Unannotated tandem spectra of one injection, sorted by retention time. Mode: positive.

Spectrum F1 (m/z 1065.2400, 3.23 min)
peak_mz: [399.060, 723.144, 381.050, 561.090, 219.018, 237.029, 543.100, 552.096, 323.045, 422.078]
h: [100, 43, 38, 18, 17, 15, 7, 3, 3, 3]

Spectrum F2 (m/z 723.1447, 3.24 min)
peak_mz: [399.060, 381.050, 219.018, 237.028, 561.091, 201.007, 333.029, 161.012, 143.002, 255.017]
h: [100, 49, 34, 28, 7, 7, 6, 6, 6, 5]

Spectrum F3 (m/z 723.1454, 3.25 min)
peak_mz: [399.060, 381.049, 219.018, 237.028, 561.088, 333.029, 297.029, 201.008, 255.017, 363.040]
h: [100, 43, 27, 24, 10, 6, 5, 5, 5, 5]

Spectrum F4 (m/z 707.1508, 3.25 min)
peak_mz: [399.061, 381.049, 219.017, 237.028, 545.099, 363.041, 365.068, 201.007, 161.012, 333.028]
h: [100, 49, 45, 33, 15, 10, 8, 8, 8, 7]

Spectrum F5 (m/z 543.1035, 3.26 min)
peak_mz: [543.102, 381.073, 219.018, 237.028, 399.058, 297.028, 363.062, 158.997, 261.028, 339.036]
h: [100, 36, 32, 32, 27, 25, 19, 12, 9, 6]

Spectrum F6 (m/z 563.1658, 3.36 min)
peak_mz: [355.107, 337.096, 459.118, 255.054, 445.102, 297.065, 397.117, 399.098, 417.106, 249.044]
h: [100, 55, 44, 29, 28, 16, 15, 15, 14, 10]

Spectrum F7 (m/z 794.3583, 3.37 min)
peak_mz: [316.152, 224.141, 272.163, 334.329, 334.295, 202.084, 746.381, 366.735, 476.479, 371.352]
h: [100, 46, 11, 8, 7, 6, 5, 5, 4, 4]

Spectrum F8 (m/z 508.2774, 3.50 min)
peak_mz: [181.086, 163.075, 199.097, 226.144, 135.081, 334.290, 162.091, 334.326, 309.134, 107.086]
h: [100, 19, 17, 10, 10, 9, 9, 8, 7, 5]

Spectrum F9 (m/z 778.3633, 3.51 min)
peak_mz: [316.152, 272.162, 224.141, 202.084, 256.278, 557.197, 261.902, 208.171]
h: [100, 54, 29, 5, 2, 2, 2, 2]

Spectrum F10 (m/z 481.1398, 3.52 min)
peak_mz: [181.086, 182.090, 301.060, 283.049, 199.097, 200.100, 435.133, 163.075, 310.137, 481.137]
h: [100, 80, 77, 47, 28, 27, 20, 12, 12, 12]

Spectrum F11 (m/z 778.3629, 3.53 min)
peak_mz: [316.152, 272.162, 224.141, 588.244, 509.219, 185.188, 392.459, 266.805, 66.038]
h: [100, 44, 24, 3, 3, 3, 3, 3, 3]

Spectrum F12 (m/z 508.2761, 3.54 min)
peak_mz: [181.086, 199.096, 163.075, 226.143, 135.081, 162.092, 309.134, 165.091, 153.091, 107.086]
h: [100, 24, 19, 10, 9, 6, 5, 4, 3, 3]

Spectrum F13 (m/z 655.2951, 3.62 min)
peak_mz: [339.142, 141.052, 221.079, 334.306, 163.039, 334.342, 126.838, 529.366, 342.654, 653.698]
h: [100, 64, 32, 6, 4, 3, 3, 3, 3, 2]

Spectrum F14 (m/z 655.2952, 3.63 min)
peak_mz: [339.142, 141.052, 221.079, 334.237, 163.038, 334.273, 334.200, 111.855, 82.910]
h: [100, 66, 35, 12, 6, 6, 5, 5, 4]

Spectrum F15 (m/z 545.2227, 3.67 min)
peak_mz: [427.158, 545.221, 395.132, 221.079, 247.078, 409.148, 445.170, 229.068, 334.296, 215.052]
h: [100, 51, 26, 23, 16, 16, 14, 8, 8, 6]

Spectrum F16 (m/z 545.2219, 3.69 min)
peak_mz: [427.158, 545.214, 395.131, 221.079, 445.169, 409.146, 383.130, 85.029, 247.080, 229.068]
h: [100, 56, 23, 16, 13, 13, 10, 8, 7, 7]

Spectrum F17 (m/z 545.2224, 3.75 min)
peak_mz: [363.105, 427.158, 545.223, 481.169, 221.078, 381.114, 395.131, 383.132, 141.052, 183.027]
h: [100, 51, 34, 28, 21, 9, 8, 7, 6, 5]

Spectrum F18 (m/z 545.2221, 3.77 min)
peak_mz: [363.105, 427.158, 545.223, 481.169, 221.079, 395.131, 381.116, 183.027, 321.131, 141.050]
h: [100, 50, 35, 29, 23, 8, 8, 5, 5, 4]

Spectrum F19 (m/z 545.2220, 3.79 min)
peak_mz: [363.105, 427.158, 545.222, 481.169, 221.079, 383.132, 395.131, 381.118, 183.027, 141.053]
h: [100, 52, 35, 29, 21, 14, 9, 8, 5, 5]

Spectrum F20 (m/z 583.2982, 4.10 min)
peak_mz: [236.128, 237.132, 385.146, 204.102, 465.172, 565.228, 205.107, 163.038, 293.105]
h: [100, 82, 10, 6, 6, 4, 4, 4, 3]

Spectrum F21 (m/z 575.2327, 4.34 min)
peak_mz: [349.126, 413.178, 575.231, 511.180, 183.027, 381.152, 207.099, 369.152, 543.208, 181.011]
h: [100, 66, 40, 38, 23, 13, 4, 2, 2, 1]

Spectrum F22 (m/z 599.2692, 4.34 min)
peak_mz: [599.270, 369.152, 567.241, 203.053, 191.034, 299.056, 303.052, 407.113, 419.115, 107.050]
h: [100, 33, 18, 6, 3, 2, 2, 1, 1, 1]

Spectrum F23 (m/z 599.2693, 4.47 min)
peak_mz: [599.270, 369.152, 567.242, 203.052, 405.188, 581.258, 563.214, 401.144, 537.237, 253.104]
h: [100, 38, 25, 7, 4, 3, 2, 1, 1, 1]

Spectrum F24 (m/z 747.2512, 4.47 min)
peak_mz: [401.089, 281.047, 341.068, 237.057, 383.075, 299.059, 174.969, 382.070, 323.057, 293.047]
h: [100, 71, 47, 14, 12, 12, 11, 10, 6, 5]

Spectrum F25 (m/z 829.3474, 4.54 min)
peak_mz: [711.283, 829.345, 549.231, 369.152, 531.221, 533.237, 729.294, 203.053, 163.039, 185.954]
h: [100, 24, 20, 18, 11, 9, 4, 3, 2, 2]

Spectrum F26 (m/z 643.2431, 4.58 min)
peak_mz: [163.039, 164.042, 517.102, 332.083, 570.150, 325.092, 129.055, 326.096, 497.120, 570.652]
h: [100, 36, 19, 15, 10, 9, 8, 7, 6, 5]

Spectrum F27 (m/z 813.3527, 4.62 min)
peak_mz: [695.289, 813.353, 549.232, 369.152, 533.237, 531.221, 713.298, 187.058, 203.052, 349.125]
h: [100, 41, 24, 17, 12, 7, 6, 4, 2, 2]

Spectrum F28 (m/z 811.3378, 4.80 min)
peak_mz: [693.272, 811.337, 547.214, 531.219, 367.136, 163.075, 187.058, 529.221, 693.150, 349.126]
h: [100, 41, 27, 9, 8, 7, 6, 6, 5, 5]

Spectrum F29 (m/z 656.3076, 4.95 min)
peak_mz: [310.144, 177.055, 656.307, 494.256, 163.039, 163.075, 149.096, 332.085, 331.082, 276.160]
h: [100, 22, 12, 11, 9, 6, 5, 4, 4, 4]

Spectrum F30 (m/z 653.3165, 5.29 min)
peak_mz: [535.252, 653.315, 389.194, 553.263, 187.058, 163.076, 319.116, 121.101, 149.096, 369.152]
h: [100, 41, 13, 9, 5, 4, 3, 2, 2, 2]

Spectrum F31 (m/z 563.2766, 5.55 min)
peak_mz: [379.165, 192.102, 387.178, 188.071, 207.099, 563.275, 177.089, 253.141, 223.130, 160.076]
h: [100, 84, 26, 26, 16, 14, 14, 10, 8, 5]

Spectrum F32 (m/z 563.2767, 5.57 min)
peak_mz: [387.178, 207.099, 177.089, 253.141, 223.131, 379.165, 192.102, 283.152, 369.168, 545.198]
h: [100, 98, 87, 58, 53, 43, 36, 24, 14, 12]

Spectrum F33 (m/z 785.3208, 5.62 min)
peak_mz: [721.268, 785.322, 561.231, 753.294, 579.241, 494.176, 559.221, 721.396, 563.248, 527.192]
h: [100, 34, 33, 11, 9, 7, 6, 5, 3, 3]

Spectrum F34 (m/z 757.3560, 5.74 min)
peak_mz: [381.181, 349.155, 693.301, 188.071, 413.210, 194.118, 162.092, 515.255, 533.263, 529.270]
h: [100, 44, 41, 19, 17, 17, 13, 12, 8, 7]

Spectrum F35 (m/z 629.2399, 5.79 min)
peak_mz: [629.240, 447.163, 511.216, 565.222, 121.101, 563.855, 102.853, 68.968, 252.277]
h: [100, 16, 12, 7, 6, 6, 5, 5, 5]

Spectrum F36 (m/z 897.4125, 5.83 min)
peak_mz: [779.346, 897.407, 633.292, 453.211, 617.290, 615.279, 779.492, 369.153, 187.058, 380.891]
h: [100, 52, 20, 15, 10, 6, 5, 4, 4, 4]

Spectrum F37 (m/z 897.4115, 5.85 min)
peak_mz: [779.348, 897.410, 633.286, 453.210, 617.295, 797.350, 615.273, 187.059, 574.688, 77.009]
h: [100, 46, 21, 13, 8, 7, 6, 5, 5, 4]

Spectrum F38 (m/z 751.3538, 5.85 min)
peak_mz: [633.289, 515.226, 751.357, 487.231, 369.167, 533.242, 187.058, 651.296, 471.236, 416.874]
h: [100, 63, 58, 21, 9, 7, 6, 5, 4, 4]

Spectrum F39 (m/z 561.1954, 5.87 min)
peak_mz: [369.168, 561.189, 215.016, 387.178, 543.183, 429.189, 529.205, 381.155, 163.075, 135.081]
h: [100, 91, 40, 17, 13, 11, 11, 8, 4, 4]

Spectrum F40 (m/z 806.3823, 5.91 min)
peak_mz: [179.070, 345.170, 247.118, 197.081, 177.055, 167.107, 229.107, 149.096, 127.040, 161.060]
h: [100, 14, 14, 8, 6, 4, 4, 4, 3, 3]

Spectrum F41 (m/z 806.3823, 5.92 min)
peak_mz: [179.070, 247.118, 345.171, 177.055, 197.081, 149.096, 167.107, 229.107, 161.060, 85.065]
h: [100, 16, 16, 9, 8, 5, 5, 5, 4, 3]

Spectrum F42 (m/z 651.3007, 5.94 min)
peak_mz: [549.231, 651.299, 369.152, 203.053, 163.075, 533.235, 369.199, 633.290, 581.378, 290.063]
h: [100, 74, 26, 5, 4, 3, 2, 2, 1, 1]

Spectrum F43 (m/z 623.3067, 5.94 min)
peak_mz: [623.307, 549.231, 461.179, 369.154, 163.076, 193.087, 300.196, 135.081, 121.101, 301.856]
h: [100, 70, 15, 6, 3, 3, 2, 2, 2, 2]

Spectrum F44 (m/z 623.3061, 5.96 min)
peak_mz: [623.306, 549.231, 369.152, 461.177, 605.216, 163.075, 121.102, 371.138, 93.071, 240.214]
h: [100, 83, 11, 6, 3, 3, 2, 2, 2, 2]

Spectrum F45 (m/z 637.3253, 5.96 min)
peak_mz: [637.321, 369.152, 563.212, 383.131, 121.102, 203.053, 167.106, 163.039, 50.025, 172.830]
h: [100, 18, 11, 9, 7, 6, 5, 5, 4, 4]

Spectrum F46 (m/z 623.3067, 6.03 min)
peak_mz: [623.305, 369.152, 549.231, 203.053, 163.076, 233.732, 168.950, 375.229, 202.934, 258.241]
h: [100, 68, 51, 11, 6, 3, 3, 3, 3, 3]

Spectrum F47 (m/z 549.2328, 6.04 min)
peak_mz: [549.231, 369.152, 177.088, 207.099, 253.141, 389.193, 163.074, 223.130, 239.125, 179.105]
h: [100, 15, 14, 13, 9, 6, 4, 4, 4, 3]

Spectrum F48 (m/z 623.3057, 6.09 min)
peak_mz: [623.305, 369.152, 549.231, 203.053, 135.080, 191.989, 209.210, 65.957, 61.956, 53.013]
h: [100, 81, 54, 14, 2, 2, 2, 2, 2, 2]

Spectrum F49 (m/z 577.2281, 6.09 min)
peak_mz: [577.223, 545.199, 313.034, 331.045, 387.179, 369.167, 163.075, 231.049, 397.148, 559.226]
h: [100, 36, 32, 20, 19, 18, 9, 7, 7, 7]

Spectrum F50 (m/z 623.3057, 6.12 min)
peak_mz: [623.305, 369.152, 549.231, 203.052, 163.076, 107.086, 181.087, 605.298, 159.027, 135.081]
h: [100, 68, 59, 12, 2, 2, 2, 2, 2, 2]

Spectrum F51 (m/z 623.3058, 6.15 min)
peak_mz: [623.305, 369.152, 549.231, 203.053, 163.075, 461.180, 135.081, 605.287, 181.085, 315.154]
h: [100, 60, 55, 10, 3, 2, 2, 2, 1, 1]

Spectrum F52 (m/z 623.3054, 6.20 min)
peak_mz: [623.305, 549.231, 369.152, 203.053, 135.081, 163.076, 277.140, 124.831, 107.086, 544.093]
h: [100, 92, 85, 12, 2, 2, 2, 1, 1, 1]

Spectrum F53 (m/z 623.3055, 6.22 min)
peak_mz: [623.304, 369.152, 549.231, 203.053, 181.086, 203.070, 277.141, 135.081, 165.090, 375.772]
h: [100, 86, 61, 15, 3, 2, 2, 2, 1, 1]

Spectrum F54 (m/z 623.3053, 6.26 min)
peak_mz: [623.304, 369.152, 549.231, 203.053, 135.081, 605.294, 181.087, 277.143, 207.101, 286.017]
h: [100, 71, 46, 14, 1, 1, 1, 1, 1, 1]

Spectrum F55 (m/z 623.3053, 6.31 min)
peak_mz: [623.304, 369.152, 549.231, 203.052, 193.086, 277.142, 393.019, 431.219, 566.538, 511.530]
h: [100, 67, 48, 12, 2, 2, 2, 2, 1, 1]

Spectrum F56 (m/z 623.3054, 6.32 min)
peak_mz: [623.304, 369.152, 549.230, 203.053, 420.854, 253.041, 149.940, 328.971, 135.081, 80.900]
h: [100, 87, 59, 14, 2, 2, 2, 2, 2, 2]

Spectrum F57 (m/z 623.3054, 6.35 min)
peak_mz: [623.304, 549.231, 369.152, 203.053, 579.239, 551.173, 591.102, 474.503, 218.045, 67.039]
h: [100, 76, 65, 12, 4, 4, 4, 4, 3, 3]

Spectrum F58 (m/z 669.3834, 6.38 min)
peak_mz: [669.384, 651.372, 525.338, 471.310, 489.321, 163.075, 483.836, 203.192, 66.039, 149.891]
h: [100, 69, 12, 9, 5, 3, 3, 2, 2, 2]

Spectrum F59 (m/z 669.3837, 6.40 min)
peak_mz: [669.385, 651.371, 525.340, 471.309, 489.319, 203.054, 607.386, 617.202, 315.835, 177.952]
h: [100, 62, 12, 10, 7, 3, 3, 2, 2, 2]

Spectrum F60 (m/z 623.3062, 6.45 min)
peak_mz: [623.305, 549.231, 369.151, 203.053, 556.303, 170.861, 174.172, 85.042, 84.955]
h: [100, 68, 60, 10, 6, 5, 5, 4, 4]

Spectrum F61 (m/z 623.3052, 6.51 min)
peak_mz: [623.304, 369.152, 549.231, 203.053, 163.075, 277.140, 421.475, 133.983, 561.044]
h: [100, 48, 25, 9, 1, 1, 1, 1, 1]

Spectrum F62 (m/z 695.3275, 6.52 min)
peak_mz: [529.205, 631.274, 695.325, 387.179, 371.183, 345.094, 593.258, 561.231, 369.168, 207.098]
h: [100, 45, 30, 26, 22, 17, 12, 12, 11, 9]

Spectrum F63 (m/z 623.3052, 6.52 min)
peak_mz: [623.304, 369.152, 549.231, 203.052, 186.943, 530.832, 138.071, 182.213, 170.943, 329.319]
h: [100, 41, 24, 8, 1, 1, 1, 1, 1, 1]

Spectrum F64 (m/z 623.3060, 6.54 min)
peak_mz: [623.303, 369.152, 549.229, 164.170, 78.058]
h: [100, 31, 31, 7, 6]

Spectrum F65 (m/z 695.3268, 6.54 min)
peak_mz: [529.205, 631.274, 695.322, 387.177, 371.184, 345.094, 561.233, 593.259, 369.169, 207.099]
h: [100, 57, 38, 29, 22, 22, 13, 12, 11, 10]

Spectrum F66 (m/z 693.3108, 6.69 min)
peak_mz: [527.190, 629.255, 693.310, 385.161, 369.169, 559.216, 591.241, 345.096, 205.083, 561.146]
h: [100, 46, 34, 26, 19, 14, 14, 10, 9, 6]

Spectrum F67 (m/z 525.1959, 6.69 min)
peak_mz: [525.194, 335.147, 163.076, 213.037, 135.081, 493.861, 231.046, 315.096, 165.867, 58.928]
h: [100, 29, 8, 6, 5, 5, 5, 4, 4, 3]

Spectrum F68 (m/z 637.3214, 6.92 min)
peak_mz: [637.319, 369.152, 82.917, 99.864, 211.844, 137.097, 122.989, 157.202, 135.043]
h: [100, 41, 6, 5, 5, 5, 4, 4, 4]

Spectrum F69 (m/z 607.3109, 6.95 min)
peak_mz: [607.311, 369.152, 203.052, 535.246, 352.944, 82.932]
h: [100, 40, 7, 3, 2, 2]

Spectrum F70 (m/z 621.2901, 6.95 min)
peak_mz: [621.287, 367.137, 547.214, 580.265, 461.248, 434.415, 261.954, 332.922, 75.958, 452.883]
h: [100, 46, 13, 7, 7, 5, 5, 4, 4, 4]

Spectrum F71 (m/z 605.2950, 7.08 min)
peak_mz: [605.294, 369.152, 82.925, 363.817, 225.072, 269.078, 180.866]
h: [100, 10, 5, 5, 5, 5, 4]

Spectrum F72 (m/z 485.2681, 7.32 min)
peak_mz: [423.233, 313.274, 337.160, 89.060, 133.086, 71.086, 121.065, 165.091, 291.233, 85.102]
h: [100, 19, 18, 7, 4, 3, 3, 2, 2, 2]

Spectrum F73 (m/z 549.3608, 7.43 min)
peak_mz: [207.099, 253.141, 177.089, 223.130, 163.073, 239.125, 269.136, 283.150, 135.081, 315.178]
h: [100, 91, 86, 48, 33, 20, 15, 15, 12, 11]

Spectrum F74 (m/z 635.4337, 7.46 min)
peak_mz: [177.088, 223.130, 207.099, 253.141, 193.120, 179.104, 239.125, 163.073, 209.115, 255.157]
h: [100, 91, 47, 39, 33, 31, 25, 25, 9, 6]

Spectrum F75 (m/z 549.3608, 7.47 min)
peak_mz: [207.099, 177.089, 253.141, 223.130, 163.073, 239.125, 283.152, 269.136, 315.178, 209.115]
h: [100, 100, 88, 52, 34, 26, 15, 13, 13, 10]

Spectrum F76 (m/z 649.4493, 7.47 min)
peak_mz: [223.130, 177.088, 253.141, 207.099, 193.120, 299.183, 269.172, 131.107, 369.225, 283.151]
h: [100, 86, 60, 47, 33, 9, 8, 5, 5, 4]

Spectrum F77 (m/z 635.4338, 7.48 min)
peak_mz: [177.089, 223.130, 207.099, 253.141, 193.120, 179.104, 163.073, 239.125, 209.115, 131.107]
h: [100, 88, 44, 39, 35, 31, 25, 20, 11, 6]

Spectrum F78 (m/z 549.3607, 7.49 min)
peak_mz: [207.099, 177.089, 253.141, 223.130, 163.073, 239.125, 269.136, 283.151, 315.178, 193.120]
h: [100, 93, 81, 49, 34, 23, 15, 15, 12, 10]

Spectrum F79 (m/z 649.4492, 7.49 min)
peak_mz: [223.130, 177.088, 253.141, 207.099, 193.120, 299.183, 269.172, 369.224, 131.107, 283.151]
h: [100, 89, 63, 52, 34, 9, 9, 6, 5, 4]

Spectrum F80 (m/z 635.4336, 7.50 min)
peak_mz: [177.089, 223.130, 207.099, 253.141, 179.104, 193.120, 163.073, 239.125, 209.115, 131.107]
h: [100, 90, 44, 40, 34, 34, 23, 21, 11, 7]

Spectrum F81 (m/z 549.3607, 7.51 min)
peak_mz: [207.099, 177.088, 253.141, 223.130, 163.073, 239.125, 269.136, 315.178, 283.152, 193.120]
h: [100, 99, 82, 49, 35, 25, 16, 13, 13, 11]

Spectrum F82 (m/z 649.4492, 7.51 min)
peak_mz: [223.130, 177.088, 253.141, 207.099, 193.120, 299.183, 269.172, 369.224, 131.107, 283.151]
h: [100, 97, 63, 54, 38, 9, 9, 6, 6, 4]

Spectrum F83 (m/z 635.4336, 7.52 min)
peak_mz: [177.088, 223.130, 207.099, 253.141, 193.120, 179.104, 163.073, 239.125, 209.115, 255.157]
h: [100, 87, 43, 37, 35, 29, 22, 19, 10, 6]

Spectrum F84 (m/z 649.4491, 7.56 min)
peak_mz: [223.130, 177.089, 253.141, 207.099, 193.120, 299.183, 269.172, 131.107, 369.226, 283.152]
h: [100, 99, 61, 60, 38, 8, 7, 5, 4, 4]

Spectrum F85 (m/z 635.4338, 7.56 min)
peak_mz: [177.089, 223.130, 207.099, 193.120, 253.141, 179.104, 163.073, 239.125, 209.115, 131.107]
h: [100, 81, 49, 33, 32, 27, 23, 13, 11, 6]

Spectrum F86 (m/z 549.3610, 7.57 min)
peak_mz: [177.089, 207.099, 253.141, 223.130, 163.073, 239.125, 269.136, 193.120, 179.104, 209.115]
h: [100, 96, 65, 46, 35, 26, 20, 12, 11, 10]

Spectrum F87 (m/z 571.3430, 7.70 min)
peak_mz: [509.306, 553.503, 423.232, 535.491, 309.206, 281.267, 280.264, 262.253, 291.195, 263.259]
h: [100, 66, 32, 15, 15, 12, 10, 8, 8, 7]

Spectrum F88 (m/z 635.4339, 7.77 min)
peak_mz: [177.089, 223.130, 253.141, 207.099, 179.104, 193.120, 163.073, 239.126, 209.115, 131.107]
h: [100, 73, 46, 39, 33, 32, 24, 13, 11, 6]

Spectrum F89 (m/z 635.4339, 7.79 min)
peak_mz: [177.089, 223.130, 207.099, 253.141, 193.120, 179.104, 239.125, 163.073, 209.115, 131.107]
h: [100, 73, 36, 34, 30, 29, 24, 21, 9, 6]

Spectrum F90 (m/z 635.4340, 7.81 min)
peak_mz: [177.089, 223.130, 207.099, 239.125, 179.104, 193.120, 253.141, 163.073, 285.167, 209.115]
h: [100, 78, 35, 32, 29, 27, 25, 16, 9, 7]

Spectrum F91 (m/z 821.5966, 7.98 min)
peak_mz: [193.120, 177.088, 223.130, 239.162, 209.151, 207.100, 131.107, 309.206, 59.050, 267.157]
h: [100, 62, 57, 19, 12, 5, 5, 4, 4, 4]

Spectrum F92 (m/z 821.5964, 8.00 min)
peak_mz: [193.120, 223.130, 177.089, 239.162, 209.151, 207.099, 131.107, 309.203, 59.050, 267.156]
h: [100, 64, 60, 19, 11, 6, 6, 6, 4, 3]

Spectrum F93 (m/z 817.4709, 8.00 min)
peak_mz: [207.099, 191.107, 177.089, 283.152, 253.141, 329.193, 235.133, 559.267, 645.339, 591.292]
h: [100, 67, 59, 53, 32, 20, 12, 12, 10, 10]

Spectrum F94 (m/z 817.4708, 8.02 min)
peak_mz: [207.099, 191.107, 177.089, 253.141, 283.151, 559.267, 329.194, 235.133, 591.293, 397.201]
h: [100, 76, 75, 51, 46, 25, 24, 22, 20, 19]

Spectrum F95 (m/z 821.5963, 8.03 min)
peak_mz: [193.120, 223.130, 177.089, 239.162, 209.151, 131.107, 207.099, 59.050, 309.204, 267.157]
h: [100, 63, 61, 19, 11, 6, 5, 4, 4, 3]

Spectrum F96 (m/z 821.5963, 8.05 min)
peak_mz: [193.120, 223.130, 177.089, 239.162, 209.151, 131.107, 207.099, 309.204, 59.050, 267.156]
h: [100, 62, 60, 20, 12, 5, 5, 5, 4, 3]

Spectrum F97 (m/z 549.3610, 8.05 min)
peak_mz: [177.088, 207.099, 253.141, 223.130, 163.073, 239.125, 209.115, 283.152, 179.104, 269.136]
h: [100, 90, 70, 48, 36, 25, 14, 13, 12, 11]

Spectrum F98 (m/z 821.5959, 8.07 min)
peak_mz: [193.120, 223.130, 177.088, 239.162, 209.151, 131.107, 207.099, 309.204, 59.050, 267.156]
h: [100, 63, 61, 20, 12, 6, 6, 5, 4, 4]

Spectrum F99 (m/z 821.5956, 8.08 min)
peak_mz: [193.120, 223.130, 177.088, 239.162, 209.151, 131.107, 207.099, 309.203, 59.050, 267.156]
h: [100, 61, 59, 17, 11, 7, 6, 6, 5, 4]

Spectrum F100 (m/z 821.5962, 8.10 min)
peak_mz: [193.120, 223.130, 177.089, 239.162, 209.151, 131.107, 207.099, 59.050, 309.204, 267.157]
h: [100, 62, 60, 17, 12, 6, 5, 5, 4, 3]

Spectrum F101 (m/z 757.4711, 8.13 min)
peak_mz: [184.073, 757.469, 185.077, 86.097, 611.337, 659.132, 125.000]
h: [100, 90, 15, 3, 2, 1, 1]

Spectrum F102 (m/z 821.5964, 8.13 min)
peak_mz: [193.120, 177.088, 223.130, 239.162, 209.151, 309.203, 131.107, 207.099, 59.050, 267.156]
h: [100, 61, 61, 18, 13, 5, 5, 5, 4, 3]

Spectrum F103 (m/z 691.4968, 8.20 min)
peak_mz: [177.089, 223.130, 193.120, 253.141, 207.099, 295.188, 269.172, 265.178, 131.107, 239.162]
h: [100, 86, 69, 30, 28, 20, 14, 5, 4, 4]

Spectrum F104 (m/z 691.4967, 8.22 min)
peak_mz: [177.089, 223.130, 193.120, 207.099, 253.141, 295.188, 269.172, 265.178, 131.107, 239.162]
h: [100, 82, 68, 27, 25, 19, 12, 5, 4, 4]

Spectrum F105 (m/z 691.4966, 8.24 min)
peak_mz: [177.089, 223.130, 193.120, 207.099, 295.188, 253.141, 269.172, 265.178, 341.230, 131.107]
h: [100, 82, 63, 29, 21, 19, 10, 6, 5, 4]

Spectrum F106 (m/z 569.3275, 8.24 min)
peak_mz: [423.233, 569.328, 509.306, 541.333]
h: [100, 76, 12, 2]

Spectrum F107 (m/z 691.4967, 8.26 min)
peak_mz: [177.089, 223.130, 193.120, 207.099, 295.188, 253.141, 269.172, 265.177, 131.107, 179.104]
h: [100, 87, 69, 32, 20, 18, 7, 7, 5, 5]

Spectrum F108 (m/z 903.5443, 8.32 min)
peak_mz: [191.107, 207.099, 177.088, 253.141, 329.193, 283.152, 223.130, 645.339, 677.368, 205.123]
h: [100, 94, 88, 79, 47, 33, 32, 28, 19, 16]

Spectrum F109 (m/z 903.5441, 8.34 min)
peak_mz: [177.088, 191.107, 207.099, 253.141, 223.130, 283.152, 645.339, 329.193, 205.123, 559.267]
h: [100, 99, 96, 79, 39, 33, 27, 17, 16, 13]

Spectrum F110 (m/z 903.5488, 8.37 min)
peak_mz: [177.088, 191.107, 253.141, 207.099, 223.130, 559.267, 561.282, 235.133, 591.292, 173.096]
h: [100, 78, 77, 72, 64, 36, 27, 22, 22, 20]

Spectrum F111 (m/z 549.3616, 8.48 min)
peak_mz: [177.089, 207.099, 253.141, 223.130, 163.073, 239.125, 315.178, 269.135, 179.104, 283.152]
h: [100, 96, 79, 44, 36, 22, 15, 14, 10, 10]

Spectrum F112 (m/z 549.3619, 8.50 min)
peak_mz: [207.099, 177.089, 253.141, 223.130, 163.073, 239.125, 315.178, 269.137, 283.152, 193.120]
h: [100, 96, 84, 47, 33, 24, 18, 16, 11, 11]

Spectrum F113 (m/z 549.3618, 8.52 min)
peak_mz: [207.099, 177.088, 253.141, 223.130, 163.073, 239.125, 269.136, 283.152, 315.178, 193.120]
h: [100, 94, 87, 44, 38, 22, 15, 11, 11, 9]

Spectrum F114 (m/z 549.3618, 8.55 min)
peak_mz: [207.099, 177.089, 253.141, 223.130, 163.073, 239.125, 269.136, 315.178, 179.104, 193.120]
h: [100, 89, 79, 43, 34, 24, 16, 13, 12, 12]

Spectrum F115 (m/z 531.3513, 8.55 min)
peak_mz: [177.089, 223.130, 207.099, 253.141, 193.120, 59.050, 131.107, 299.182, 251.125, 75.045]
h: [100, 52, 44, 33, 24, 5, 4, 3, 3, 2]

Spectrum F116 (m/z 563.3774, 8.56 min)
peak_mz: [207.099, 177.089, 253.141, 223.130, 283.152, 329.194, 193.120, 299.183, 369.225, 131.107]
h: [100, 95, 70, 52, 25, 23, 11, 6, 5, 4]

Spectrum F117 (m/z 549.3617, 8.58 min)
peak_mz: [207.099, 177.089, 253.141, 223.130, 163.073, 269.135, 239.125, 315.178, 283.152, 209.115]
h: [100, 99, 81, 43, 33, 19, 18, 16, 13, 12]

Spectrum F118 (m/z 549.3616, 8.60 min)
peak_mz: [177.089, 207.099, 253.141, 223.131, 163.073, 239.125, 269.135, 315.178, 209.115, 193.120]
h: [100, 89, 76, 46, 27, 19, 13, 12, 11, 9]

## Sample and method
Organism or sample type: Penstemon hirsutus
Acquired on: Orbitrap Fusion
Sample: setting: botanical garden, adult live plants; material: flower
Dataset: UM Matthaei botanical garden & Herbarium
